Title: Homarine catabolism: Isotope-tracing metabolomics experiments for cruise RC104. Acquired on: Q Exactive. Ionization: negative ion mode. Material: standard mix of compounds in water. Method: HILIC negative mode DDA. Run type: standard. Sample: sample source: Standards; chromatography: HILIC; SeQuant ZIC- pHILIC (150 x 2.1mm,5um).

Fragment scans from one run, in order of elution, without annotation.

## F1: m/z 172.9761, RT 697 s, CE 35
strong (>30%): 74.9926 132.9833 154.9465 172.9761
medium (5-30%): 90.9702 132.0558
weak (<5%): 76.9688 91.0290 133.9843 146.0351

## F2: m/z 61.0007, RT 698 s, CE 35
strong (>30%): 60.9919

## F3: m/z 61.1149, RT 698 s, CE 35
strong (>30%): 60.9919

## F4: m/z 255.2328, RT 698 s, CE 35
strong (>30%): 255.2330
weak (<5%): 74.9927 221.9776 228.9329 228.9447 241.9232

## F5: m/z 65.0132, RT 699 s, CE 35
strong (>30%): 65.0133
weak (<5%): 56.0041

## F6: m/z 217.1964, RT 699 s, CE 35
strong (>30%): 74.9926 113.9782 114.0750 134.9807 150.9584 155.9849 167.0815 190.9745 194.9491
medium (5-30%): 76.9902

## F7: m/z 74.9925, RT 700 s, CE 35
strong (>30%): 74.9926

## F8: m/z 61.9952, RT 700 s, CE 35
strong (>30%): 61.9872
medium (5-30%): 61.9952

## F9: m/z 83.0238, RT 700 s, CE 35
strong (>30%): 83.0239
weak (<5%): 60.0042 62.0269 64.9850 65.0135

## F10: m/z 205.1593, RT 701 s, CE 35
strong (>30%): 205.1595
weak (<5%): 74.9926 76.9902

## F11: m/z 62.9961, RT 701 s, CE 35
strong (>30%): 62.9962
weak (<5%): 60.9920

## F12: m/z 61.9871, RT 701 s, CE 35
strong (>30%): 61.9872
medium (5-30%): 61.9952

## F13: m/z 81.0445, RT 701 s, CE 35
strong (>30%): 81.0447
medium (5-30%): 64.0181 65.0134
weak (<5%): 69.9021 76.9173

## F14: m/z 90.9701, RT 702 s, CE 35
strong (>30%): 90.9702
medium (5-30%): 74.9896
weak (<5%): 50.0024 59.9661 80.0194

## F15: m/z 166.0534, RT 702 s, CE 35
strong (>30%): 79.9562 166.0536
weak (<5%): 74.9926 80.9641 81.0446 90.0086 122.0319 124.0507 138.9850 139.0505

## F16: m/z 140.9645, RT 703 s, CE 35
strong (>30%): 74.9926
weak (<5%): 63.9613 75.9935 93.0334 140.9648

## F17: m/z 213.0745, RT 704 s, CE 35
strong (>30%): 213.0781
medium (5-30%): 63.9613 64.9691 147.1000 149.1156
weak (<5%): 92.0494 93.0528 136.0428 141.0006 142.0043

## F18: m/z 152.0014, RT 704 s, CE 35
strong (>30%): 88.0392
weak (<5%): 152.0015

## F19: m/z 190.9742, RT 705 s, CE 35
strong (>30%): 190.9743
weak (<5%): 90.9701 120.9440 132.9831 134.9809 150.9585 164.9388

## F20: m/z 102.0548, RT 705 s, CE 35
strong (>30%): 73.0283 102.0549
weak (<5%): 52.0106 77.9281

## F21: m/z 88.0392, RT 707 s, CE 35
strong (>30%): 88.0393
weak (<5%): 55.0836 59.0127 77.0191

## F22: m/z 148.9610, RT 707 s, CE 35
strong (>30%): 74.9926 148.9610
weak (<5%): 73.9201 75.9935 82.9688 90.9324 106.0398 141.9203

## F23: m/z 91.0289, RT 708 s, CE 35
strong (>30%): 74.9896 91.0290
medium (5-30%): 50.0024 59.9662
weak (<5%): 65.0134 75.9612 82.9250

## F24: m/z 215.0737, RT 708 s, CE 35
strong (>30%): 215.0738
medium (5-30%): 65.9571 66.9649 147.0999 148.9610 149.1156
weak (<5%): 93.0528 142.9964 143.9999 144.0082

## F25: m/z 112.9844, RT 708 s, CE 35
strong (>30%): 68.9946
weak (<5%): 88.9320 108.1418 112.9844

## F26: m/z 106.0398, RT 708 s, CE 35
strong (>30%): 106.0400
medium (5-30%): 64.0182 65.0134
weak (<5%): 50.9547 58.0883 59.9954 62.9421 103.9191

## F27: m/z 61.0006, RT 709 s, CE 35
strong (>30%): 60.9920

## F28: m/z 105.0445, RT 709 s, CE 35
strong (>30%): 105.0447
medium (5-30%): 64.0181 65.0133
weak (<5%): 69.0640

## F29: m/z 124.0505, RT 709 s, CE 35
strong (>30%): 82.0286 82.0399 124.0505
medium (5-30%): 61.9871 76.9680 79.9563 110.0733 110.1298

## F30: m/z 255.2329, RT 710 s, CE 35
strong (>30%): 255.2330
weak (<5%): 74.9926 194.9587 207.9484 221.2342 228.9324 228.9444 241.9221 241.9344 250.9395

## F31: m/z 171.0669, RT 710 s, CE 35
strong (>30%): 74.9926 132.9834 154.9466
medium (5-30%): 90.9702 93.0446 132.0558
weak (<5%): 65.0134 76.9689 91.0290 146.0353

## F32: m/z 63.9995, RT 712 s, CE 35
strong (>30%): 63.9995
weak (<5%): 54.9920

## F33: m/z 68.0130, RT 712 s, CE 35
strong (>30%): 50.0024 68.0130
weak (<5%): 54.4848 57.2519 59.1586 59.6537 65.9974

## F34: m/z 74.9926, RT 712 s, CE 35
strong (>30%): 74.9926

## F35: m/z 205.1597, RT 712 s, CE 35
strong (>30%): 205.1594
weak (<5%): 123.9007 125.8992 189.1279

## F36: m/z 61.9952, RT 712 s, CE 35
strong (>30%): 61.9872
medium (5-30%): 61.9952

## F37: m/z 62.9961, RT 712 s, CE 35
strong (>30%): 62.9962
weak (<5%): 60.9919

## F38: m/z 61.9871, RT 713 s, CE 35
strong (>30%): 61.9872
medium (5-30%): 61.9953

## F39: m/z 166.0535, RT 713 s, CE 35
strong (>30%): 79.9562 166.0537
weak (<5%): 74.9927 80.9641 81.0447 90.0086 122.0318 124.0506 136.0521 138.9851

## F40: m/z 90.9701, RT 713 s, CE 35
strong (>30%): 90.9702
medium (5-30%): 74.9896
weak (<5%): 50.0025 59.9661 64.0181 65.0677 73.8981 73.9190 73.9249

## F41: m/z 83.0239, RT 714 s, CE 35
strong (>30%): 83.0239
weak (<5%): 56.0003 65.0134 68.0005 80.0764

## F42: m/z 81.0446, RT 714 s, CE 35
strong (>30%): 81.0446
medium (5-30%): 65.0133 78.9577
weak (<5%): 64.0181 76.9158

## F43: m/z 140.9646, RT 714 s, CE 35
strong (>30%): 74.9926
weak (<5%): 63.9613 75.9934 114.0088 140.9650

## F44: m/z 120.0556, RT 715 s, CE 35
strong (>30%): 120.0557
medium (5-30%): 79.9562
weak (<5%): 57.9707 61.9873 87.0716 118.0394

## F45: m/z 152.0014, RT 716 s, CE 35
strong (>30%): 88.0392
weak (<5%): 152.0014

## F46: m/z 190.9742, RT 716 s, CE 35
strong (>30%): 190.9743
weak (<5%): 74.9926 90.9702 132.9834 134.9810 150.9585 164.9388

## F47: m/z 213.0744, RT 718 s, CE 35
strong (>30%): 213.0781
medium (5-30%): 63.9613 64.9691 147.1000 149.1156
weak (<5%): 92.0494 93.0527 136.0429 141.0007 142.0042

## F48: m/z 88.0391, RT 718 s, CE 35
strong (>30%): 88.0392
medium (5-30%): 59.0127
weak (<5%): 51.3288 57.2409 59.0311 64.8633 68.4230 73.6894 81.5311

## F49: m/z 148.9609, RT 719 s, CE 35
strong (>30%): 74.9926 148.9610
weak (<5%): 75.9935 90.9323 90.9702 106.0398 130.9505

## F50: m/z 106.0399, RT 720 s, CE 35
strong (>30%): 106.0399
medium (5-30%): 64.0181 65.0133
weak (<5%): 59.9953 79.0289

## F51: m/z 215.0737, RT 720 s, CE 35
strong (>30%): 215.0737
medium (5-30%): 65.9570 66.9649 143.9999 147.0999 148.9610 149.1156
weak (<5%): 93.0527 142.9964 144.0079

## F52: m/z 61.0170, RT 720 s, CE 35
strong (>30%): 60.9919

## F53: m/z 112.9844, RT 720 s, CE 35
strong (>30%): 68.9946
medium (5-30%): 112.9844
weak (<5%): 85.0284 99.0199

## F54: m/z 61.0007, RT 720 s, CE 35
strong (>30%): 60.9919

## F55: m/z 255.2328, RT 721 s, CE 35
strong (>30%): 255.2331
weak (<5%): 74.9925 207.9485 220.9384 221.2338 229.9440 236.9941 241.9231 241.9352 250.9397

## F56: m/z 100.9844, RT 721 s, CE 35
strong (>30%): 56.9946 58.0286 74.9926
medium (5-30%): 57.0334 60.9919

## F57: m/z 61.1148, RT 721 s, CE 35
strong (>30%): 60.9919

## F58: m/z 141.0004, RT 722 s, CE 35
strong (>30%): 74.9926
weak (<5%): 63.9613 75.9934 141.0006

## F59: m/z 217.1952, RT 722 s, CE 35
strong (>30%): 74.9926 132.9834 134.9810 145.0118 150.9585 173.0016
medium (5-30%): 76.9900 93.0445 124.9905 203.9467

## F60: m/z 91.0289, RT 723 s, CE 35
strong (>30%): 74.9896 91.0290
medium (5-30%): 50.0024 59.9661
weak (<5%): 74.8889 75.9612

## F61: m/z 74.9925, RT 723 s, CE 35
strong (>30%): 74.9926

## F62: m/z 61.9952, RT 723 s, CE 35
strong (>30%): 61.9872
medium (5-30%): 61.9952

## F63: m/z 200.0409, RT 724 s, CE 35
strong (>30%): 172.0096 200.0411
medium (5-30%): 74.9926 126.0037 129.9987 133.9843 173.9772
weak (<5%): 75.9934 111.9880 182.0307

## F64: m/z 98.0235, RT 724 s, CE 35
strong (>30%): 98.0236
weak (<5%): 58.0290

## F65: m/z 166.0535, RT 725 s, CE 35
strong (>30%): 79.9562 166.0536
weak (<5%): 80.9640 81.0445 82.0399 90.0087 122.0319 124.0508 124.0872 138.9849

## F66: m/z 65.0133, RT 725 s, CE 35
strong (>30%): 65.0133
weak (<5%): 62.0604

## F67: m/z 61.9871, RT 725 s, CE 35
strong (>30%): 61.9872
medium (5-30%): 61.9952

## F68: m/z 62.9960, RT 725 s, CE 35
strong (>30%): 62.9962
weak (<5%): 60.9920

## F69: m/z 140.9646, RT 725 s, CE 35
strong (>30%): 74.9926
weak (<5%): 63.9613 75.9934 93.0334

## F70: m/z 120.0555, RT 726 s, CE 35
strong (>30%): 120.0557
weak (<5%): 51.9611 59.0809 61.9872 65.0132 70.0276 79.0290 79.9562 93.0334 105.0322

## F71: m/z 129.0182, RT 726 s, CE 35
strong (>30%): 85.0283
weak (<5%): 57.0185 79.9784 83.9978

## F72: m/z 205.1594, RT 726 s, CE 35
strong (>30%): 205.1594
weak (<5%): 59.0127 60.9919 74.9925 189.1278

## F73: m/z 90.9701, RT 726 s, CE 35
strong (>30%): 90.9702
medium (5-30%): 74.9896
weak (<5%): 50.0024 59.9662 60.0642

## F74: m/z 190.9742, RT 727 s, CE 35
strong (>30%): 190.9743
weak (<5%): 74.9926 90.9702 132.9834 150.9585 164.9387

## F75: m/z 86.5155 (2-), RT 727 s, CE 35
strong (>30%): 72.0079
medium (5-30%): 70.4834 73.4777 73.5242 73.6083 76.8604 115.7290 131.6635 140.0493 155.7510

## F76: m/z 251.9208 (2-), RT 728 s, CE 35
strong (>30%): 216.4381 216.9365 217.4367 225.4429 225.9417 238.4322 238.9314 239.4318 251.9220 269.9525

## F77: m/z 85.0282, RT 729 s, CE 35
strong (>30%): 85.0283
weak (<5%): 58.2321 59.9027 64.7694 66.4622 67.5041 67.5701 70.4623 73.3998 73.7307

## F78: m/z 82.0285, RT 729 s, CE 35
strong (>30%): 82.0287
medium (5-30%): 64.0182 65.9975 66.0086
weak (<5%): 65.0215

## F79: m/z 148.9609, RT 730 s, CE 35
strong (>30%): 74.9926 148.9611
weak (<5%): 70.9229 75.9934 81.0445 90.9324 90.9702 106.0399 121.0646 122.0346

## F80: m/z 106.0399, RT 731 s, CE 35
strong (>30%): 106.0399
medium (5-30%): 64.0181 65.0133
weak (<5%): 59.9953 79.0290 102.9222 103.9193

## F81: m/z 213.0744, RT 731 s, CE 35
strong (>30%): 213.0781
medium (5-30%): 63.9613 64.9691 147.0999 149.1156
weak (<5%): 92.0494 93.0527 136.0428 141.0006 142.0043

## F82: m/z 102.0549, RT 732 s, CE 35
strong (>30%): 73.0283 102.0548
medium (5-30%): 84.0442
weak (<5%): 70.4568 88.3754 90.3458 93.3426

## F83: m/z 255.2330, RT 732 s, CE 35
strong (>30%): 255.2330
weak (<5%): 74.9926 194.9581 207.9483 228.9327 228.9440 241.9224 241.9349 242.9212 250.9396

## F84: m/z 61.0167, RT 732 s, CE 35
strong (>30%): 60.9919

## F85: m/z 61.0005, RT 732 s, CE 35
strong (>30%): 60.9919

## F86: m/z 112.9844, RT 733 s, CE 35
strong (>30%): 68.9945
weak (<5%): 112.9845

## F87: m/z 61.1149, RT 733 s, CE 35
strong (>30%): 60.9919

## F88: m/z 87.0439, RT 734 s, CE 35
strong (>30%): 87.0440
weak (<5%): 62.4777 63.3461 64.8339 73.5032 79.0927

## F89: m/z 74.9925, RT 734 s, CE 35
strong (>30%): 74.9926

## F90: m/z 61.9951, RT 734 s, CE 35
strong (>30%): 61.9872
medium (5-30%): 61.9952

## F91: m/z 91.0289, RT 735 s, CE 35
strong (>30%): 74.9896 91.0290
medium (5-30%): 50.0024 59.9662
weak (<5%): 50.9936 65.0837

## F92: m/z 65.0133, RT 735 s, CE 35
strong (>30%): 65.0134
weak (<5%): 64.0054 64.9691

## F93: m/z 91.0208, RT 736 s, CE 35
strong (>30%): 74.9896
medium (5-30%): 50.0024 59.9536 59.9661 75.9609 91.0209
weak (<5%): 59.9154

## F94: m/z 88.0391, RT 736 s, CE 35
strong (>30%): 88.0392
medium (5-30%): 60.3358 61.8072 64.9402 70.5853 73.6864 78.1880 80.3377

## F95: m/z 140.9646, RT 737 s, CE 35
strong (>30%): 74.9926
weak (<5%): 63.9613 75.9935 114.0086 140.9646

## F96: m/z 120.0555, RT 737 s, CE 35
strong (>30%): 120.0557
weak (<5%): 61.9871 65.0134 79.0289 109.8922

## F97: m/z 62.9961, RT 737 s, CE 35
strong (>30%): 62.9962
weak (<5%): 60.9919

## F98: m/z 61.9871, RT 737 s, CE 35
strong (>30%): 61.9872
medium (5-30%): 61.9952

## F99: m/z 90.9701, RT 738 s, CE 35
strong (>30%): 90.9702
medium (5-30%): 74.9896
weak (<5%): 50.0024 59.9661

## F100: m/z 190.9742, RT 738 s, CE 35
strong (>30%): 190.9743
weak (<5%): 74.9926 90.9701 132.9834 150.9588 164.9388

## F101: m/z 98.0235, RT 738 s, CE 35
strong (>30%): 98.0236
medium (5-30%): 95.9791
weak (<5%): 57.0247

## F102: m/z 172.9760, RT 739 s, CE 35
strong (>30%): 74.9927 132.9835 154.9467 172.9763
medium (5-30%): 90.9703 132.0559
weak (<5%): 65.0134 91.0290 133.9842 146.0351

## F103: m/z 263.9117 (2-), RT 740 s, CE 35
strong (>30%): 215.9372 216.4378 224.9425 225.4431 237.9323 238.4331 250.9223 251.4229 263.9123
medium (5-30%): 202.9479

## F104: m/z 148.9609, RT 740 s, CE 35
strong (>30%): 74.9927 148.9611
weak (<5%): 58.0447 74.9423 75.9934 90.9324 90.9701 106.0399

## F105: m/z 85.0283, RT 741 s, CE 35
strong (>30%): 85.0283
weak (<5%): 64.9093 73.9702 80.8946

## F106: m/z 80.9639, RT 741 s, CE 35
strong (>30%): 80.9640
medium (5-30%): 65.0133 78.9579
weak (<5%): 62.9629 63.9430 64.0181 70.0523

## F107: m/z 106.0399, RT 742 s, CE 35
strong (>30%): 106.0399
medium (5-30%): 64.0181 65.0133
weak (<5%): 59.9952 79.0290 102.9222 103.9189

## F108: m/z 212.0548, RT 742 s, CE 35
strong (>30%): 63.9613 64.9691 92.0494 141.0007 146.0967 148.1124
medium (5-30%): 136.0429 156.0117
weak (<5%): 93.0334 134.0272

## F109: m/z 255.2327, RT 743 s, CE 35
strong (>30%): 255.2330
weak (<5%): 74.9926 194.9582 207.9480 220.9462 228.9328 228.9442 241.9224 241.9345 250.9398

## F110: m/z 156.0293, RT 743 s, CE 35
strong (>30%): 92.0494
medium (5-30%): 78.9722 79.9800 132.9834
weak (<5%): 61.9694 74.9926 84.0079 90.9702 93.0335 112.0393

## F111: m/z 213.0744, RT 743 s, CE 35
strong (>30%): 213.0781
medium (5-30%): 63.9613 64.9691 147.1000 149.1156
weak (<5%): 92.0494 93.0527 136.0429 141.0006 142.0042

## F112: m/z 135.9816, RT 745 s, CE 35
strong (>30%): 135.9818
medium (5-30%): 65.0135 118.0400 133.9843
weak (<5%): 53.0258 89.9258 96.0317 109.0397 131.1348

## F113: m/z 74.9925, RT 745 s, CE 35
strong (>30%): 74.9926

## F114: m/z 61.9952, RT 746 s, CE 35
strong (>30%): 61.9872
medium (5-30%): 61.9952

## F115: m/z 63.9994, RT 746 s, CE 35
strong (>30%): 63.9995
weak (<5%): 61.9072

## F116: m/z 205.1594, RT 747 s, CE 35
strong (>30%): 205.1593
weak (<5%): 60.9920 74.9926 120.9440 189.1283

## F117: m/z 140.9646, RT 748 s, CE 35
strong (>30%): 74.9926
medium (5-30%): 63.9612
weak (<5%): 75.9934 140.9647

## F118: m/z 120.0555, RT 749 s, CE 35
strong (>30%): 120.0558
medium (5-30%): 79.9562
weak (<5%): 61.9872 65.0133 68.0868 79.0291 79.8920 92.0244 100.8845
